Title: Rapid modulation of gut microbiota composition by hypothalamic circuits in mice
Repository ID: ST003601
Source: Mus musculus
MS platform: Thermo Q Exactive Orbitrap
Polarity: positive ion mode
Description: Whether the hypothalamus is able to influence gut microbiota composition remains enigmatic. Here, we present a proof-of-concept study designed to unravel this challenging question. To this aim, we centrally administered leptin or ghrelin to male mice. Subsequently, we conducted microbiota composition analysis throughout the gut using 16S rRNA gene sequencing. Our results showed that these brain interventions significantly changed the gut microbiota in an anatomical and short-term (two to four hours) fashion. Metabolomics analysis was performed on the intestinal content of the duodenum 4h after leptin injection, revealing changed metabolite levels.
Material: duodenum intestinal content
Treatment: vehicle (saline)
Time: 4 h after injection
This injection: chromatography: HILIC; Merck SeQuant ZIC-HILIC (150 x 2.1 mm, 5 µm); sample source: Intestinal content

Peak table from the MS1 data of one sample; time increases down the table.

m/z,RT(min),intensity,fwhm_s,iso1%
120.1018,4.95,4.0e4,130,-
169.0971,4.95,3.7e4,49,-
97.0760,4.95,3.7e4,104,-
128.0818,4.95,3.7e4,88,-
199.1805,4.95,3.5e4,75,-
112.0869,4.95,3.4e4,43,-
484.4360,5.01,6.5e5,13,-
277.1544,5.01,3.2e5,16,15
208.0637,5.01,2.8e5,16,-
223.1439,5.01,2.3e5,33,13
284.2945,5.01,9.1e4,20,-
183.1492,5.01,8.8e4,20,-
156.0654,5.01,5.4e4,16,-
298.3100,5.01,4.7e4,20,-
202.1438,5.01,4.5e4,13,-
388.3053,5.01,4.0e4,46,-
332.1448,5.01,4.0e4,26,-
476.3731,5.06,6.1e5,13,-
482.4201,5.06,5.0e5,13,27
306.2786,5.06,1.5e5,62,-
515.2865,5.06,8.8e4,33,-
466.3162,5.06,8.5e4,20,-
212.1280,5.06,6.2e4,29,-
70.0652,5.06,4.9e4,91,-
442.3884,5.11,8.2e5,13,-
245.0765,5.11,5.5e5,13,-
196.1695,5.11,4.9e5,20,14
60.0447,5.11,4.3e5,52,-
113.0345,5.11,3.9e5,16,-
440.3727,5.11,2.6e5,13,-
777.3942,5.11,2.0e5,16,-
716.5213,5.11,1.2e5,26,50
541.1961,5.11,7.0e4,13,-
96.0574,5.11,6.4e4,196,-
222.1486,5.11,6.2e4,52,-
259.1438,5.11,6.0e4,23,-
71.0604,5.11,4.2e4,147,-
150.1277,5.11,3.6e4,69,-
450.3579,5.17,1.8e6,13,27
130.1590,5.17,1.3e6,46,-
342.2634,5.17,8.9e5,13,-
83.0577,5.17,6.9e5,36,-
446.3258,5.17,6.3e5,13,-
414.3213,5.17,4.5e5,10,-
154.0376,5.17,2.8e5,13,-
164.1069,5.17,2.8e5,29,-
668.3317,5.17,2.0e5,16,28
110.0348,5.17,1.4e5,13,-
239.1176,5.17,1.4e5,26,-
201.1135,5.17,1.1e5,20,-
154.0246,5.17,8.3e4,13,-
156.1019,5.17,5.8e4,42,-
658.3211,5.17,5.6e4,16,-
115.0632,5.17,4.8e4,153,-
107.0603,5.17,4.4e4,144,-
364.1172,5.17,4.3e4,13,-
89.0708,5.17,3.8e4,111,-
414.3573,5.22,1.8e6,13,-
84.0574,5.22,6.9e5,85,-
412.3418,5.22,5.0e5,13,-
685.3579,5.22,3.9e5,16,34
67.0418,5.22,3.2e5,69,-
200.1069,5.22,2.6e5,16,-
139.0614,5.22,2.5e5,16,-
85.0256,5.22,2.4e5,16,-
152.1069,5.22,2.1e5,20,-
82.0527,5.22,1.0e5,88,-
85.0242,5.22,7.5e4,13,-
116.1433,5.22,6.2e4,23,-
239.1487,5.22,5.1e4,88,-
210.1236,5.22,5.0e4,33,-
226.1647,5.22,4.6e4,69,-
144.0808,5.22,4.0e4,82,-
85.0275,5.28,7.7e5,13,-
410.2895,5.28,5.3e5,13,-
384.3110,5.28,4.4e5,13,-
519.1129,5.28,3.8e5,20,34
151.1229,5.28,1.6e5,26,-
307.2821,5.28,4.8e4,42,-
470.3471,5.33,1.7e6,10,-
180.1018,5.33,1.5e6,13,10
124.1120,5.33,5.2e5,20,9
245.1646,5.33,4.3e5,16,19
392.2790,5.33,2.6e5,10,-
60.0810,5.33,2.2e5,29,-
156.0589,5.33,1.8e5,20,-
149.1073,5.33,1.7e5,33,-
203.1178,5.33,1.1e5,23,-
165.1022,5.33,6.8e4,42,-
108.0807,5.33,4.4e4,62,-
358.2947,5.39,1.5e6,13,-
444.3317,5.39,1.3e6,10,-
137.0457,5.39,1.3e6,23,-
356.2790,5.39,1.1e6,13,-
200.1644,5.39,6.6e5,29,11
170.1174,5.39,2.9e5,49,-
83.0808,5.39,2.7e5,36,-
240.1955,5.39,2.6e5,13,-
236.1642,5.39,2.4e5,16,-
253.0928,5.39,1.6e5,13,-
